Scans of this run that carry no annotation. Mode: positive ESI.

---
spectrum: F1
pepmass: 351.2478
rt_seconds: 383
mz: [351.246, 349.231, 349.139, 272.101, 265.264, 264.250, 243.029, 234.935, 217.085, 204.112, 193.164, 184.073, 184.050, 171.117, 171.073, 119.093, 107.084]
RelativeIntensity: [100, 46, 4, 4, 5, 4, 4, 4, 6, 5, 4, 16, 9, 7, 4, 4, 4]

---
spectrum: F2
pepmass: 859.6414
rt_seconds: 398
mz: [673.493, 457.311, 456.317, 455.315, 443.348, 441.338, 429.305, 428.333, 428.303, 427.313, 423.255, 422.223, 415.280, 336.241, 335.221, 185.079, 184.072, 104.108]
RelativeIntensity: [7, 6, 15, 40, 6, 4, 5, 9, 10, 44, 4, 4, 5, 4, 5, 9, 100, 6]

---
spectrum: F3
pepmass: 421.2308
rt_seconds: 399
mz: [421.226, 419.282, 322.148, 322.125, 321.142, 269.103, 241.196, 222.059, 221.051, 203.042, 201.163, 199.136, 184.073, 175.145, 173.127, 147.117, 146.980, 141.083]
RelativeIntensity: [100, 7, 8, 7, 90, 7, 8, 7, 67, 18, 20, 6, 65, 10, 7, 7, 54, 7]

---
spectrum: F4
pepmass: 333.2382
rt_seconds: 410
mz: [333.237, 331.221, 331.193, 303.239, 282.843, 275.262, 260.065, 259.098, 169.105, 155.114, 124.060, 121.104, 116.965, 105.072, 101.060]
RelativeIntensity: [100, 11, 4, 6, 3, 4, 3, 3, 3, 3, 3, 3, 3, 5, 4]

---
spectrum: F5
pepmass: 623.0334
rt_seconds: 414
mz: [623.031, 558.018, 541.005, 540.006, 477.987, 475.987, 455.987, 415.975, 413.974, 395.967, 393.973, 351.955, 331.949, 311.259, 291.939, 289.945, 247.929, 184.073]
RelativeIntensity: [77, 30, 6, 100, 39, 22, 21, 14, 13, 6, 21, 8, 14, 6, 8, 9, 6, 12]

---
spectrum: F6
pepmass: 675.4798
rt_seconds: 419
mz: [365.255, 365.137, 364.249, 363.251, 350.235, 349.233, 331.219, 184.074]
RelativeIntensity: [7, 8, 6, 13, 26, 100, 8, 38]

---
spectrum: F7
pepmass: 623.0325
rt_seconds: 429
mz: [623.034, 558.022, 541.012, 540.004, 478.987, 477.985, 475.993, 457.975, 455.990, 415.964, 413.972, 393.970, 351.959, 331.951, 290.937, 289.940, 248.979, 184.073]
RelativeIntensity: [98, 35, 11, 100, 9, 44, 22, 8, 23, 20, 20, 25, 8, 10, 8, 7, 8, 26]

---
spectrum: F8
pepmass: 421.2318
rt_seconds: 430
mz: [421.230, 388.254, 366.259, 323.156, 322.155, 321.139, 321.082, 247.068, 222.052, 221.116, 221.054, 221.024, 203.042, 199.137, 184.073, 155.013, 146.980, 141.085]
RelativeIntensity: [100, 12, 6, 7, 17, 80, 9, 7, 10, 12, 80, 6, 33, 7, 49, 6, 64, 6]

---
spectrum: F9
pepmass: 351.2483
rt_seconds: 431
mz: [264.268, 222.122, 222.101, 221.115, 203.136, 191.143, 185.064, 184.073, 184.032, 147.104, 125.003, 107.080]
RelativeIntensity: [15, 14, 5, 100, 3, 3, 4, 15, 6, 3, 6, 4]

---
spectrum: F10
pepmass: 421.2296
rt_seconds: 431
mz: [421.231, 419.271, 388.265, 322.141, 321.144, 247.097, 221.121, 221.056, 204.047, 203.045, 191.178, 189.164, 187.151, 185.079, 184.071, 181.005, 146.982, 125.003]
RelativeIntensity: [100, 7, 6, 23, 98, 6, 6, 74, 6, 17, 5, 9, 11, 6, 43, 7, 86, 9]

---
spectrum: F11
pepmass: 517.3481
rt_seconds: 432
mz: [517.343, 515.459, 475.315, 459.256, 459.225, 429.901, 361.161, 357.282, 331.212, 264.272, 212.151, 202.169, 184.074, 146.984, 141.094, 108.087, 104.106, 99.032]
RelativeIntensity: [100, 2, 2, 6, 5, 2, 2, 2, 3, 2, 2, 2, 13, 3, 2, 2, 7, 2]

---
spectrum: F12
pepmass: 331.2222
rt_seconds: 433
mz: [331.220, 329.236, 292.170, 289.154, 221.220, 219.881, 157.097, 149.126, 147.122, 146.096, 139.083, 105.022]
RelativeIntensity: [100, 7, 6, 6, 6, 8, 5, 5, 5, 6, 6, 5]

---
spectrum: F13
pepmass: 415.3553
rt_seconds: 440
mz: [397.345, 353.187, 351.166, 255.200, 217.199, 203.174, 201.162, 189.169, 184.073, 184.026, 177.162, 161.133, 150.133, 150.101, 147.115, 121.103, 109.100, 95.087]
RelativeIntensity: [12, 9, 12, 21, 11, 10, 10, 22, 100, 10, 23, 14, 10, 10, 13, 13, 11, 12]

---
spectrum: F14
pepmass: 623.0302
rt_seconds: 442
mz: [623.033, 558.010, 541.004, 540.006, 477.986, 475.993, 457.989, 455.983, 415.966, 413.972, 393.970, 351.964, 331.953, 297.084, 291.935, 289.945, 274.933, 184.071]
RelativeIntensity: [97, 35, 11, 100, 42, 27, 11, 32, 18, 11, 31, 9, 19, 42, 10, 12, 8, 20]

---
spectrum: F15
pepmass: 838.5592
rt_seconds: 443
mz: [838.557, 781.505, 780.489, 779.481, 657.508, 656.493, 655.490, 185.074, 184.073, 146.979]
RelativeIntensity: [9, 5, 6, 14, 8, 12, 31, 8, 100, 3]

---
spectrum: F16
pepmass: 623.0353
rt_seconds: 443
mz: [623.032, 558.016, 541.007, 540.006, 539.891, 477.987, 475.991, 457.980, 455.981, 415.971, 413.972, 395.966, 393.969, 373.963, 351.960, 331.957, 289.942, 184.072]
RelativeIntensity: [95, 34, 15, 100, 8, 48, 22, 8, 22, 14, 18, 7, 21, 6, 12, 9, 8, 18]

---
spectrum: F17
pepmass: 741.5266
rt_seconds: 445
mz: [741.528, 739.506, 738.500, 433.332, 433.294, 433.257, 431.310, 421.222, 413.279, 351.241, 350.238, 349.231, 347.207, 333.245, 331.223, 301.147, 209.117, 184.074]
RelativeIntensity: [100, 22, 2, 4, 2, 2, 3, 2, 2, 3, 4, 22, 2, 4, 4, 3, 3, 29]

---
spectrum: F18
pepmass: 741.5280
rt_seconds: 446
mz: [741.526, 739.513, 739.247, 738.471, 433.324, 416.288, 415.280, 413.268, 357.271, 350.235, 349.235, 349.148, 333.248, 301.140, 217.129, 201.162, 185.074, 184.073]
RelativeIntensity: [100, 26, 1, 2, 2, 1, 3, 3, 1, 4, 18, 1, 1, 5, 1, 1, 1, 27]

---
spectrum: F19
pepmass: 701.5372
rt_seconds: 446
mz: [357.279, 340.256, 339.268, 321.255, 309.241, 291.233, 278.216, 277.212, 229.148, 225.160, 211.145, 203.135, 184.072, 175.148, 173.124, 163.151, 151.112, 149.131]
RelativeIntensity: [17, 7, 40, 21, 9, 6, 5, 24, 5, 5, 5, 7, 100, 8, 5, 5, 5, 8]

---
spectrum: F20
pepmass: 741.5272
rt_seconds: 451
mz: [741.525, 739.510, 681.375, 557.419, 433.298, 415.283, 414.277, 413.269, 350.237, 349.232, 331.229, 209.116, 184.073]
RelativeIntensity: [100, 22, 2, 3, 2, 4, 2, 5, 10, 43, 2, 1, 16]

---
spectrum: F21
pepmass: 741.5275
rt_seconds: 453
mz: [741.528, 739.507, 739.422, 739.346, 557.420, 415.278, 414.274, 413.266, 350.245, 350.191, 349.232, 347.222, 331.217, 249.145, 209.117, 185.077, 184.072, 146.973]
RelativeIntensity: [100, 32, 6, 3, 3, 4, 3, 5, 5, 2, 30, 4, 4, 2, 3, 4, 44, 2]

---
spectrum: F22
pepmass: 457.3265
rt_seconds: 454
mz: [457.327, 441.328, 440.320, 440.279, 439.323, 439.260, 189.162, 189.006, 184.072, 122.106]
RelativeIntensity: [100, 6, 6, 4, 28, 4, 4, 4, 12, 4]

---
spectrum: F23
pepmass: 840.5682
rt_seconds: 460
mz: [840.571, 838.558, 783.518, 782.550, 782.508, 781.498, 781.399, 780.482, 779.477, 659.510, 658.507, 657.494, 657.399, 656.500, 655.485, 185.077, 184.073, 146.981]
RelativeIntensity: [8, 6, 4, 8, 9, 16, 4, 7, 14, 5, 14, 30, 5, 10, 27, 5, 100, 11]

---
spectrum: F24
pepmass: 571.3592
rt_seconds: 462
mz: [571.360, 528.361, 527.367, 507.370, 433.224, 381.177, 340.227, 339.249, 295.103, 284.298, 279.111, 256.131, 216.136, 184.069, 162.090, 125.000]
RelativeIntensity: [100, 2, 12, 3, 3, 2, 2, 3, 2, 2, 6, 2, 3, 10, 2, 3]

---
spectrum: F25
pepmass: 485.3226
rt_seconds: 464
mz: [485.323, 441.303, 309.179, 228.233, 187.112, 184.071, 173.134]
RelativeIntensity: [100, 3, 2, 2, 2, 13, 2]

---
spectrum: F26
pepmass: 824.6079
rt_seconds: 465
mz: [485.317, 416.305, 415.301, 414.298, 357.281, 339.264, 321.256, 304.188, 215.180, 185.076, 184.072, 146.981]
RelativeIntensity: [4, 4, 26, 100, 10, 13, 5, 4, 4, 5, 78, 4]

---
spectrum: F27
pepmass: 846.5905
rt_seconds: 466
mz: [846.583, 782.570, 723.487, 185.081, 184.073, 146.980]
RelativeIntensity: [41, 4, 4, 5, 100, 5]

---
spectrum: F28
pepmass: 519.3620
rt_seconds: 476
mz: [519.365, 366.241, 365.227, 321.238, 291.194, 277.175, 254.114, 237.115, 236.131, 235.128, 222.125, 221.114, 184.075, 167.070, 165.086, 149.101, 149.088, 125.004]
RelativeIntensity: [100, 10, 16, 7, 40, 9, 6, 11, 8, 83, 7, 6, 34, 6, 10, 6, 6, 7]

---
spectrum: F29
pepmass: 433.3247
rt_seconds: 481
mz: [433.328, 280.200, 279.185, 278.189, 273.222, 268.120, 236.119, 235.131, 222.119, 209.110, 205.147, 201.171, 184.076, 180.077, 179.066, 165.086, 152.076, 149.097]
RelativeIntensity: [100, 8, 15, 5, 8, 6, 5, 14, 22, 9, 18, 7, 5, 10, 20, 19, 5, 6]

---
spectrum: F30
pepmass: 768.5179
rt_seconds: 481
mz: [768.519, 711.443, 710.442, 709.438, 588.468, 587.457, 586.455, 585.446, 185.077, 184.072, 146.981]
RelativeIntensity: [7, 5, 8, 22, 3, 9, 11, 30, 4, 100, 4]

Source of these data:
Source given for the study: animalia
MS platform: maXis
Preparation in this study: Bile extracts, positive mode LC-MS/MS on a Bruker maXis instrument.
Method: positive mode LC-MS/MS, maXis
Material: bile
Dataset: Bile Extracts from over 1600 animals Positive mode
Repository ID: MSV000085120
